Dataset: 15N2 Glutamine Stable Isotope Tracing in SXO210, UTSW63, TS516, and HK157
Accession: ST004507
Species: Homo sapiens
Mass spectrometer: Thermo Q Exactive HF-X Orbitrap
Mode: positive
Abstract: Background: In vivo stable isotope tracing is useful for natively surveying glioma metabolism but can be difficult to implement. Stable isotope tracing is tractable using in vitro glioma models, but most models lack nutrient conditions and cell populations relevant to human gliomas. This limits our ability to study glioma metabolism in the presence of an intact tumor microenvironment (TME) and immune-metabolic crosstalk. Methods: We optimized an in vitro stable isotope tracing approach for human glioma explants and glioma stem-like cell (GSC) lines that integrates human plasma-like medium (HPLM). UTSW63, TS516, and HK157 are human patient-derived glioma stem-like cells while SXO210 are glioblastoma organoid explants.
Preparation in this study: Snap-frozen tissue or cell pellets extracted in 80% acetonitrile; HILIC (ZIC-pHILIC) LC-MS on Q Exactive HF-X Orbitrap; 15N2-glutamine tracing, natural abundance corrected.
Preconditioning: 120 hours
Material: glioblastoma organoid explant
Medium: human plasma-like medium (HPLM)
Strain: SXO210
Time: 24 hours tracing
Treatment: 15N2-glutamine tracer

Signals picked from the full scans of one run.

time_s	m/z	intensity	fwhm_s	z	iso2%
452	144.982	1.9e6	7	-	-
454	132.077	3.1e7	3	-	-
457	132.077	1.3e8	7	-	-
458	106.086	1.1e7	3	-	-
459	132.080	1.6e6	7	-	-
459	120.065	1.6e6	5	-	-
460	258.109	1.1e7	8	1	1
460	88.076	7.2e6	6	-	-
460	133.080	7.1e6	8	-	-
460	132.049	1.1e6	7	-	-
462	132.074	9.2e5	8	-	-
463	106.086	1.2e8	5	-	-
463	90.055	5.7e6	6	1	-
463	80.948	7.9e5	5	-	-
464	212.095	3.9e7	5	1	2
464	120.065	6.5e6	5	1	-
464	180.086	8.1e5	8	-	-
466	106.086	1.5e8	7	-	-
466	88.076	1.5e7	5	1	-
467	106.086	1.8e8	5	1	-
468	711.068	5.3e6	9	1	-
470	106.086	2.0e8	8	1	-
470	88.076	1.9e7	7	1	-
470	713.065	6.4e6	9	1	80
470	717.058	2.5e6	9	1	38
470	709.070	2.4e6	9	1	-
470	338.049	7.7e5	9	-	-
472	126.022	1.0e6	10	-	-
475	130.050	6.1e6	3	-	-
475	150.112	2.5e6	7	-	-
476	147.076	3.1e7	3	1	1
476	118.086	7.6e6	6	-	-
476	90.091	2.7e6	5	-	-
478	106.086	1.5e8	7	-	-
478	212.095	3.8e7	8	1	2
478	149.023	6.0e6	5	1	-
478	313.981	9.1e5	5	1	-
479	130.050	4.6e7	6	1	-
479	84.044	1.6e7	7	1	-
479	325.051	1.1e6	6	-	-
479	132.076	8.3e5	7	-	-
480	106.086	1.5e8	6	1	-
480	130.050	4.8e7	7	1	-
480	90.091	1.1e7	5	-	-
481	118.086	1.0e7	8	1	-
481	83.060	4.1e6	9	-	-
481	95.060	3.5e6	11	-	-
482	90.091	1.4e7	3	-	-
482	84.044	5.8e6	7	-	-
482	104.070	2.3e6	8	-	-
482	76.039	8.7e5	9	-	-
483	133.060	2.2e6	3	1	-
484	106.086	3.9e7	8	1	-
484	90.091	1.3e7	5	-	-
486	122.081	2.0e7	8	-	-
486	133.061	6.0e6	6	1	-
486	76.039	3.6e6	5	-	-
488	76.039	1.3e7	3	1	-
488	118.086	1.0e7	20	-	-
490	122.081	2.3e7	10	-	-
491	90.091	3.0e7	8	-	-
492	76.039	1.5e7	8	1	-
492	118.122	1.1e6	41	-	-
496	90.091	3.9e7	7	1	-
496	106.086	1.7e7	6	-	-
496	76.039	1.0e7	6	-	-
496	83.060	4.2e6	8	-	-
496	72.081	1.2e6	23	1	-
497	122.081	2.3e7	9	-	-
497	106.050	5.4e6	8	1	-
497	95.060	3.0e6	13	-	-
497	104.070	1.9e6	10	-	-
498	90.091	3.7e7	7	1	-
498	171.149	1.4e6	14	-	-
502	184.073	8.3e5	7	-	-
503	90.091	2.8e7	6	-	-
503	176.103	1.3e7	9	1	-
503	159.076	6.3e6	9	1	-
506	118.086	9.5e6	3	-	-
506	150.112	5.0e6	167	-	-
506	83.060	4.4e6	10	-	-
506	95.060	3.5e6	17	-	-
506	144.982	2.1e6	33	-	-
506	104.070	2.1e6	29	-	-
506	171.112	1.1e6	69	-	-
507	122.081	2.3e7	7	-	-
507	148.060	4.4e6	7	-	-
507	149.023	1.1e6	18	-	-
509	118.086	7.7e6	6	-	-
509	106.086	6.6e6	10	-	-
509	171.149	1.5e6	15	-	-
512	90.091	1.2e7	6	-	-
513	122.081	2.0e7	10	-	-
517	144.982	1.9e6	117	-	-
518	118.086	7.6e6	10	-	-
519	83.060	3.9e6	8	-	-
519	181.028	7.8e5	46	-	-
521	122.081	1.9e7	7	-	-
521	331.044	4.0e6	9	1	1
521	293.097	7.8e5	9	1	-
522	315.079	2.7e6	9	1	1
526	149.023	2.7e6	25	-	-
527	210.997	9.9e5	24	-	-
529	88.076	2.2e6	9	-	-
531	90.091	2.9e6	15	-	-
532	95.060	2.2e6	7	-	-
533	156.076	2.3e6	30	1	-
533	234.076	1.2e6	39	1	-
535	83.060	3.6e6	8	-	-
540	122.081	1.9e7	18	-	-
541	118.086	6.8e6	6	-	-
541	83.060	3.8e6	7	-	-
542	88.076	2.3e6	12	-	-
542	74.096	8.6e5	29	-	-
543	118.086	8.0e6	9	-	-
543	118.122	1.1e6	8	-	-
546	104.070	1.6e6	9	-	-
547	122.081	1.7e7	9	-	-
550	350.015	8.0e6	9	1	1
550	164.128	3.6e6	34	-	-
550	95.060	2.6e6	10	-	-
550	371.996	1.1e6	10	1	-
554	88.076	2.2e6	14	-	-
555	122.081	1.7e7	10	-	-
556	83.060	3.8e6	8	-	-
556	95.060	2.7e6	8	-	-
556	90.091	9.6e5	16	-	-
556	149.023	9.1e5	6	-	-
557	104.070	1.5e6	16	-	-
558	118.086	6.3e6	5	-	-
559	83.060	3.7e6	6	-	-
563	106.086	1.8e6	73	-	-
563	149.023	8.0e5	36	-	-
565	74.096	7.8e5	5	-	-
570	74.096	8.0e5	5	-	-
571	88.076	2.2e6	3	-	-
572	122.081	1.7e7	9	-	-
572	118.086	8.0e6	16	-	-
572	95.060	3.3e6	19	-	-
572	118.122	1.0e6	71	-	-
572	90.091	9.0e5	40	-	-
573	83.060	3.8e6	15	-	-
573	88.076	2.3e6	14	-	-
573	112.087	1.9e6	77	-	-
573	104.070	1.5e6	17	-	-
573	74.096	1.0e6	9	-	-
573	171.112	8.3e5	50	-	-
583	118.086	5.6e6	6	-	-
584	83.060	3.7e6	10	-	-
584	171.149	1.7e6	108	-	-
584	74.096	1.2e6	14	-	-
591	83.060	3.5e6	17	-	-
592	104.070	1.3e6	28	-	-
598	118.086	7.0e6	12	-	-
599	122.081	1.5e7	14	-	-
599	95.060	3.1e6	27	-	-
599	88.076	2.3e6	26	-	-
599	171.112	8.5e5	43	-	-
600	74.096	1.0e6	22	-	-
601	95.060	2.6e6	3	-	-
604	445.118	1.2e6	337	-	-
606	122.081	1.5e7	16	-	-
607	118.086	6.6e6	5	-	-
609	83.060	3.3e6	9	-	-
609	164.128	1.8e6	21	-	-
613	118.086	7.4e6	9	-	-
613	112.087	1.5e6	13	-	-
616	83.060	2.8e6	7	-	-
616	104.070	1.2e6	20	-	-
620	118.086	6.8e6	15	-	-
621	122.081	1.3e7	14	-	-
621	74.096	9.4e5	6	-	-
621	164.128	8.8e5	9	-	-
622	118.086	6.0e6	7	-	-
622	83.060	2.4e6	6	-	-
630	83.060	2.6e6	8	-	-
632	122.081	1.2e7	8	-	-
632	90.091	7.7e5	45	-	-
633	88.076	2.1e6	29	-	-
634	118.086	5.8e6	6	-	-
636	315.079	4.0e6	8	-	-
637	293.098	8.5e6	5	1	-
637	106.086	8.6e5	8	-	-
641	171.149	1.4e6	68	-	-
641	104.070	1.2e6	27	-	-
642	118.086	7.4e6	5	-	-
642	95.060	2.9e6	13	-	-
642	171.112	8.1e5	11	-	-
644	122.081	9.8e6	6	-	-
647	83.060	2.9e6	8	-	-
648	150.112	4.0e6	11	-	-
653	83.060	2.7e6	9	-	-
654	106.086	3.3e6	5	-	-
654	95.060	2.6e6	14	-	-
654	90.091	9.9e5	60	-	-
654	181.028	8.3e5	23	-	-
655	118.086	5.3e6	6	-	-
657	83.060	3.0e6	15	-	-
657	74.096	9.9e5	11	-	-
660	83.060	2.2e6	7	-	-
